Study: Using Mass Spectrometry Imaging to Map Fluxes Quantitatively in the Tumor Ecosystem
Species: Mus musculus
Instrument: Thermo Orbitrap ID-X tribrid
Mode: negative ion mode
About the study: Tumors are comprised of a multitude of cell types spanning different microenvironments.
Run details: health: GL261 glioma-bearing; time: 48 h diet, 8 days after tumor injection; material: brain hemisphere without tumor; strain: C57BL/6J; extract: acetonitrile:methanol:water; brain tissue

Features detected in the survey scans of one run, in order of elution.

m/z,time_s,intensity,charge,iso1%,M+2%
96.970,517,8.8e3,-,-,-
121.041,517,2.7e3,-,-,-
99.020,517,2.7e3,-,-,-
101.061,517,1.6e3,-,-,-
175.024,519,6.1e3,-,-,-
83.025,519,5.5e3,-,-,-
75.962,519,4.4e3,-,-,-
94.979,519,4.3e3,-,-,-
75.009,519,3.3e3,-,-,-
93.009,519,1.8e3,-,-,-
263.041,519,1.6e3,-,-,-
93.001,521,2.3e4,-,-,-
94.990,521,1.8e4,-,-,-
158.950,521,9.2e3,-,-,-
194.906,521,7.2e3,-,-,-
102.056,521,2.8e3,-,-,-
212.912,521,2.5e3,-,-,-
117.928,521,2.3e3,-,-,-
116.983,521,2.1e3,-,-,-
207.011,523,7.6e3,-,-,-
233.030,523,3.0e3,-,-,-
118.918,523,2.8e3,-,-,-
161.008,523,2.2e3,-,-,-
235.046,525,3.7e3,-,-,-
74.025,525,2.5e3,-,-,-
374.879,525,2.3e3,-,-,-
115.040,525,2.3e3,-,-,-
655.869,525,2.2e3,-,-,-
77.970,525,2.1e3,-,-,-
142.051,525,1.8e3,-,-,-
215.937,525,1.6e3,-,-,-
754.841,525,1.5e3,-,-,-
205.035,527,1.5e4,1,8,-
548.865,527,1.2e4,-,-,-
133.013,527,7.2e3,-,-,-
374.867,527,4.8e3,-,-,-
234.920,527,3.9e3,-,-,-
196.936,527,3.9e3,-,-,-
274.877,527,3.6e3,-,-,-
372.889,527,2.5e3,-,-,-
570.850,527,2.3e3,-,-,-
538.860,527,2.1e3,-,-,-
90.028,527,2.0e3,-,-,-
187.024,527,1.7e3,-,-,-
93.009,527,1.7e3,-,-,-
338.989,529,2.6e4,1,4,-
194.906,529,2.2e4,-,-,-
117.019,529,1.8e4,-,-,-
161.009,529,1.5e4,-,-,-
99.926,529,1.2e4,-,-,-
177.002,529,7.9e3,-,-,-
116.927,529,6.4e3,-,-,-
92.022,529,5.9e3,-,-,-
90.971,529,4.6e3,-,-,-
117.929,529,3.8e3,-,-,-
154.947,529,3.8e3,-,-,-
514.953,529,2.7e3,-,-,-
272.883,529,2.4e3,-,-,-
172.958,529,2.2e3,-,-,-
351.311,529,2.0e3,-,-,-
274.875,529,1.5e3,-,-,-
157.949,531,7.2e3,-,-,-
514.955,531,4.5e3,-,-,-
75.009,531,3.7e3,-,-,-
168.991,531,3.3e3,-,-,-
121.041,531,3.0e3,-,-,-
148.040,531,2.8e3,-,-,-
91.040,531,2.4e3,-,-,-
80.965,531,2.0e3,-,-,-
116.035,531,1.9e3,-,-,-
179.056,531,1.7e3,-,-,-
161.894,531,1.7e3,-,-,-
135.045,531,1.6e3,-,-,-
116.959,531,1.3e3,-,-,-
251.041,533,1.3e4,1,6,-
173.009,533,6.0e3,-,-,-
83.025,533,4.9e3,-,-,-
118.918,533,3.7e3,-,-,-
160.893,533,2.8e3,-,-,-
156.895,533,2.6e3,-,-,-
159.894,533,2.5e3,-,-,-
158.893,533,1.3e3,-,-,-
93.001,534,2.6e4,-,-,-
207.051,534,9.6e3,-,-,-
88.040,534,6.0e3,-,-,-
75.962,534,4.2e3,-,-,-
162.893,534,3.9e3,-,-,-
164.895,534,2.0e3,-,-,-
177.040,534,1.5e3,-,-,-
76.969,536,8.9e3,-,-,-
702.851,536,2.9e3,-,-,-
544.965,536,1.7e3,-,-,-
101.061,536,1.5e3,-,-,-
183.996,536,1.4e3,-,-,-
128.035,538,1.1e4,-,-,-
368.999,538,1.1e4,-,-,-
638.032,538,1.0e4,-,-,-
166.054,538,6.8e3,-,-,-
90.971,538,4.8e3,-,-,-
231.032,538,4.5e3,-,-,-
203.020,538,3.5e3,-,-,-
208.535,538,2.3e3,-,-,-
159.030,538,1.3e3,-,-,-
264.952,540,1.6e4,-,-,-
101.024,540,1.4e4,-,-,-
140.983,540,8.6e3,-,-,-
123.902,540,5.6e3,-,-,-
83.025,540,5.3e3,-,-,-
85.030,540,4.7e3,-,-,-
440.916,540,4.7e3,-,-,-
189.004,540,3.7e3,-,-,-
75.009,540,3.6e3,-,-,-
724.824,540,3.0e3,-,-,-
200.953,540,3.0e3,-,-,-
99.020,540,2.9e3,-,-,-
121.041,540,2.8e3,-,-,-
166.975,540,2.8e3,-,-,-
147.030,540,2.5e3,-,-,-
318.512,540,2.5e3,-,-,-
461.865,540,2.1e3,-,-,-
219.015,540,2.1e3,-,-,-
249.025,540,1.8e3,-,-,-
113.036,540,1.7e3,-,-,-
612.758,540,1.7e3,-,-,-
87.045,540,1.3e3,-,-,-
484.049,540,1.3e3,-,-,-
237.025,542,2.1e4,1,8,-
163.025,542,5.8e3,-,-,-
320.978,542,5.3e3,-,-,-
105.936,542,5.0e3,-,-,-
99.926,542,4.0e3,-,-,-
91.040,542,3.4e3,-,-,-
267.036,542,3.0e3,-,-,-
629.983,542,2.8e3,-,-,-
125.900,542,2.2e3,-,-,-
116.072,542,2.0e3,-,-,-
111.020,542,2.0e3,-,-,-
179.056,542,1.8e3,-,-,-
496.943,542,1.7e3,-,-,-
149.047,542,1.5e3,-,-,-
173.009,544,1.2e4,1,12,-
129.019,544,1.1e4,-,-,-
157.123,544,4.6e3,-,-,-
121.029,544,3.0e3,-,-,-
80.965,544,2.9e3,-,-,-
144.975,544,2.9e3,-,-,-
77.970,544,2.4e3,-,-,-
87.003,544,2.1e3,-,-,-
162.982,544,2.1e3,-,-,-
91.030,544,1.4e3,-,-,-
91.021,546,1.6e4,-,-,-
579.028,546,1.3e4,-,-,-
95.980,546,8.9e3,-,-,-
92.022,546,6.1e3,-,-,-
74.025,546,2.9e3,-,-,-
133.014,548,1.3e4,-,-,-
96.977,548,5.6e3,-,-,-
75.962,548,5.1e3,-,-,-
92.025,548,3.7e3,-,-,-
629.987,548,3.0e3,-,-,-
200.953,548,2.4e3,-,-,-
116.035,548,1.9e3,-,-,-
305.876,548,1.5e3,-,-,-
476.003,548,1.4e3,-,-,-
805.951,548,1.4e3,-,-,-
194.906,550,2.1e4,-,-,-
99.926,550,5.9e3,-,-,-
275.882,550,5.2e3,1,19,-
237.008,550,4.7e3,-,-,-
521.985,550,4.7e3,-,-,-
256.872,550,3.4e3,-,-,-
272.888,550,3.4e3,-,-,-
130.087,550,3.3e3,-,-,-
75.009,550,3.1e3,-,-,-
117.019,550,2.4e3,-,-,-
454.020,550,2.2e3,-,-,-
93.009,550,2.1e3,-,-,-
244.872,550,2.1e3,-,-,-
107.934,550,2.0e3,-,-,-
135.045,550,1.5e3,-,-,-
278.057,550,1.5e3,-,-,-
326.845,552,2.7e3,2,41,-
226.861,552,2.5e3,-,-,-
334.849,552,2.2e3,-,-,-
97.041,552,1.7e3,-,-,-
76.969,554,9.6e3,-,-,-
234.920,554,7.9e3,-,-,-
175.961,554,6.6e3,-,-,-
338.989,554,6.0e3,-,-,-
274.878,554,5.4e3,-,-,-
147.030,554,2.9e3,-,-,-
168.991,554,1.9e3,-,-,-
315.860,554,1.5e3,-,-,-
138.935,555,7.5e3,-,-,-
117.929,555,7.5e3,-,-,-
154.947,555,6.9e3,-,-,-
172.958,555,6.3e3,-,-,-
195.906,555,6.2e3,-,-,-
88.040,555,6.0e3,-,-,-
96.977,555,5.7e3,-,-,-
114.934,555,3.4e3,-,-,-
272.883,555,2.9e3,-,-,-
90.028,555,2.3e3,-,-,-
403.833,555,2.3e3,-,-,-
162.982,555,2.2e3,-,-,-
100.926,555,2.0e3,-,-,-
118.927,555,2.0e3,-,-,-
227.202,555,1.8e3,-,-,-
276.880,555,1.5e3,-,-,-
192.911,555,1.5e3,-,-,-
314.890,555,1.4e3,-,-,-
96.970,557,6.7e3,-,-,-
608.884,557,3.7e3,-,-,-
272.934,557,3.7e3,-,-,-
200.953,557,3.1e3,-,-,-
121.041,557,3.1e3,-,-,-
179.056,557,2.2e3,-,-,-
334.834,557,2.1e3,-,-,-
124.040,557,2.1e3,-,-,-
344.320,557,1.8e3,-,-,-
176.961,559,9.8e3,-,-,-
95.980,559,8.4e3,-,-,-
166.054,559,7.1e3,-,-,-
90.971,559,5.4e3,-,-,-
75.962,559,4.6e3,-,-,-
726.794,559,3.9e3,-,-,-
309.046,559,1.7e3,-,-,-
450.876,559,1.6e3,-,-,-
123.902,561,6.4e3,-,-,-
105.936,561,5.1e3,-,-,-
87.004,561,3.7e3,-,-,-
231.015,561,3.2e3,-,-,-
760.900,561,2.6e3,-,-,-
107.934,561,2.3e3,-,-,-
159.030,561,1.9e3,-,-,-
175.961,563,7.6e3,-,-,-
572.812,563,6.2e3,-,-,-
98.025,563,4.7e3,-,-,-
374.866,563,4.2e3,-,-,-
102.056,563,3.8e3,-,-,-
144.975,563,3.1e3,-,-,-
125.900,563,2.7e3,-,-,-
434.834,563,2.4e3,-,-,-
96.009,563,1.8e3,-,-,-
527.889,563,1.7e3,-,-,-
93.035,563,1.5e3,-,-,-
350.914,565,1.5e4,-,-,-
176.961,565,1.0e4,-,-,-
83.025,565,6.3e3,-,-,-
173.494,565,5.0e3,-,-,-
121.041,565,3.2e3,-,-,-
121.029,565,3.1e3,-,-,-
111.009,565,3.0e3,-,-,-
74.025,565,2.4e3,-,-,-
171.139,565,2.2e3,-,-,-
82.030,565,1.6e3,-,-,-
128.035,567,1.2e4,-,-,-
133.014,567,7.0e3,-,-,-
157.950,567,6.3e3,-,-,-
123.902,567,5.9e3,-,-,-
75.962,567,4.7e3,-,-,-
99.020,567,3.1e3,-,-,-
702.849,567,2.1e3,-,-,-
637.830,567,2.0e3,-,-,-
129.056,567,1.8e3,-,-,-
111.020,567,1.8e3,-,-,-
105.044,567,1.5e3,-,-,-
550.350,567,1.4e3,-,-,-
394.873,567,1.4e3,-,-,-
80.975,567,1.3e3,-,-,-
103.038,569,6.2e3,-,-,-
87.003,569,2.4e3,-,-,-
142.051,569,1.9e3,-,-,-
96.985,569,1.6e3,-,-,-
78.967,569,1.4e3,-,-,-
86.975,571,2.4e4,-,-,-
174.988,571,2.0e4,-,-,-
95.980,571,7.8e3,-,-,-
83.025,571,5.6e3,-,-,-
724.832,571,3.9e3,-,-,-
189.004,571,2.2e3,-,-,-
567.884,571,1.5e3,-,-,-
96.960,573,6.8e3,-,-,-
92.022,573,6.7e3,-,-,-
560.839,573,2.7e3,-,-,-
666.860,573,2.5e3,-,-,-
97.041,573,1.7e3,-,-,-
204.999,573,1.5e3,-,-,-
654.883,573,1.4e3,-,-,-
107.934,575,2.6e3,-,-,-
117.019,575,2.2e3,-,-,-
133.014,577,7.9e3,-,-,-
100.986,577,6.2e3,-,-,-
118.918,577,3.1e3,-,-,-
74.025,577,3.1e3,-,-,-
121.041,577,2.7e3,-,-,-
77.970,577,2.3e3,-,-,-
87.045,577,1.5e3,-,-,-
88.004,577,1.3e3,-,-,-
88.040,579,7.7e3,-,-,-
91.040,579,4.0e3,-,-,-
125.900,579,2.5e3,-,-,-
702.849,579,2.0e3,-,-,-
124.040,579,1.6e3,-,-,-
101.061,579,1.5e3,-,-,-
93.019,581,4.6e3,-,-,-
192.023,581,2.4e3,-,-,-
179.056,581,2.1e3,-,-,-
550.832,583,5.6e3,-,-,-
112.937,583,4.8e3,-,-,-
97.041,583,1.7e3,-,-,-
91.030,583,1.5e3,-,-,-
82.030,585,1.8e3,-,-,-
205.035,585,1.5e3,-,-,-
112.937,587,7.6e3,-,-,-
100.986,587,5.7e3,-,-,-
90.971,587,5.2e3,-,-,-
75.009,587,3.0e3,-,-,-
87.003,587,2.8e3,-,-,-
233.030,587,2.6e3,-,-,-
90.028,587,2.5e3,-,-,-
125.900,587,2.4e3,-,-,-
480.032,587,2.3e3,-,-,-
304.067,587,2.1e3,-,-,-
286.057,587,1.7e3,-,-,-
105.936,589,5.9e3,-,-,-
134.047,589,5.0e3,-,-,-
434.833,589,2.9e3,-,-,-
192.023,589,2.5e3,-,-,-
111.020,589,2.1e3,-,-,-
537.875,589,1.7e3,-,-,-
155.002,589,1.6e3,-,-,-
102.020,589,1.3e3,-,-,-
496.027,591,1.7e4,1,14,-
176.961,591,1.1e4,-,-,-
133.014,591,1.0e4,-,-,-
175.960,591,8.8e3,-,-,-
87.009,591,6.0e3,-,-,-
83.025,591,5.7e3,-,-,-
96.970,591,5.6e3,-,-,-
93.019,591,4.0e3,-,-,-
92.025,591,3.7e3,-,-,-
327.839,591,3.4e3,-,-,-
121.029,591,3.2e3,-,-,-
179.056,591,2.6e3,-,-,-
111.009,591,2.1e3,-,-,-
175.025,591,2.0e3,-,-,-
124.040,591,1.7e3,-,-,-
116.072,591,1.6e3,-,-,-
149.047,591,1.5e3,-,-,-
302.052,592,1.3e4,-,-,-
92.022,592,7.9e3,-,-,-
157.123,592,5.4e3,-,-,-
178.051,592,3.8e3,-,-,-
144.975,592,3.7e3,-,-,-
130.087,592,3.2e3,-,-,-
240.052,592,3.1e3,-,-,-
135.045,592,2.8e3,-,-,-
110.025,592,2.7e3,-,-,-
159.527,592,2.6e3,-,-,-
204.999,592,1.4e3,-,-,-
175.960,594,7.6e3,-,-,-
123.902,594,5.3e3,-,-,-
724.831,594,3.9e3,-,-,-
746.815,594,2.2e3,-,-,-
87.003,594,2.0e3,-,-,-
358.906,594,1.8e3,-,-,-
472.857,594,1.8e3,-,-,-
610.797,594,1.7e3,-,-,-
770.759,594,1.7e3,-,-,-
581.817,594,1.6e3,-,-,-
636.847,594,1.5e3,-,-,-
350.914,596,1.7e4,-,-,-
234.920,596,9.0e3,-,-,-
158.950,596,6.3e3,-,-,-
93.000,596,5.3e3,-,-,-
274.877,596,3.5e3,-,-,-
632.778,596,2.2e3,-,-,-
149.047,596,1.7e3,-,-,-
255.229,596,1.4e3,-,-,-
178.051,598,3.6e3,-,-,-
118.918,598,2.4e3,-,-,-
121.029,600,3.3e3,-,-,-
74.025,600,2.8e3,-,-,-
121.041,600,2.8e3,-,-,-
560.840,600,2.4e3,-,-,-
129.056,600,1.6e3,-,-,-
754.838,600,1.5e3,-,-,-
100.986,602,6.4e3,-,-,-
83.025,602,5.4e3,-,-,-
96.970,602,5.3e3,-,-,-
157.123,602,4.8e3,-,-,-
77.970,602,2.2e3,-,-,-
452.843,602,1.9e3,-,-,-
94.983,602,1.9e3,-,-,-
94.001,602,1.8e3,-,-,-
171.139,602,1.6e3,-,-,-
156.955,602,1.5e3,-,-,-
174.966,602,1.5e3,-,-,-
196.976,604,4.8e3,-,-,-
